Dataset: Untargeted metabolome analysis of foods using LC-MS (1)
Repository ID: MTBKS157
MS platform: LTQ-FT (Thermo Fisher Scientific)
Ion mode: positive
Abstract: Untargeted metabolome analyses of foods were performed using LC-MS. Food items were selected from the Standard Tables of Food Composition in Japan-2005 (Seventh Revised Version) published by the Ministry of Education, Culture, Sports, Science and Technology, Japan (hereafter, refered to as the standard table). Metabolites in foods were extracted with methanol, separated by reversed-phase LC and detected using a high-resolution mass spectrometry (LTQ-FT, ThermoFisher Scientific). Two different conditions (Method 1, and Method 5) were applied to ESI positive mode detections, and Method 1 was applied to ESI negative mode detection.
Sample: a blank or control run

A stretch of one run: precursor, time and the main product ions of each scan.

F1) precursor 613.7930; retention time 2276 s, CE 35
326.7310 25
470.3892 31
484.4969 51
488.0200 9
490.2637 25
515.0893 100
560.8377 24
573.0989 87
577.0163 42
578.1252 24
582.9017 25
596.3132 34
596.9589 22
604.6140 58

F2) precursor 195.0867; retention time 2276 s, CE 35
132.8982 5
135.0131 8
137.9438 100
150.9400 9
177.2116 19

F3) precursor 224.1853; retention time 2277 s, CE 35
182.8956 100
192.8850 8
207.0680 55

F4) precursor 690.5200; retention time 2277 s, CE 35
345.4145 48
482.1713 27
500.1431 23
534.3078 32
631.1832 40
631.8642 30
646.6764 100
658.9485 52
660.3608 22
663.5690 15
672.9677 18

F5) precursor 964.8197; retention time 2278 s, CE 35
485.2427 15
850.4830 100

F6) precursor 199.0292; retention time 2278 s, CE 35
68.9098 20
80.9484 17
82.9690 28
95.0258 10
97.0559 28
98.1037 6
108.0360 6
109.0421 8
121.0385 34
122.1223 8
128.1615 5
140.9339 7
157.8114 100
181.1200 65

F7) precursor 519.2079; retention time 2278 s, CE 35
237.0802 40
270.9742 25
327.2039 21
365.9647 22
409.0882 18
410.0092 57
422.8782 7
457.3819 20
475.1249 73
492.6032 28
500.9542 100

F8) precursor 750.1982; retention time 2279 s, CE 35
686.0263 15
721.5785 32
724.4161 10
733.2269 100

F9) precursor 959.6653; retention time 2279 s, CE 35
451.3431 100
940.3435 32

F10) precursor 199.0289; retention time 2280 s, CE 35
68.9796 9
81.0414 16
82.0845 9
95.0361 21
96.8618 57
99.9712 6
107.0421 21
107.9799 6
110.0213 8
121.9401 26
137.0490 6
140.9149 5
157.8849 100
180.9345 36

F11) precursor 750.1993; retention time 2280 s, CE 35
223.1272 86
348.8259 100
690.6724 49
705.5516 62
731.8564 83
732.9431 88

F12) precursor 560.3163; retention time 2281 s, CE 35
273.3279 6
415.4356 12
445.2654 11
518.8221 8
524.9959 23
530.3035 11
531.5482 21
542.4075 100
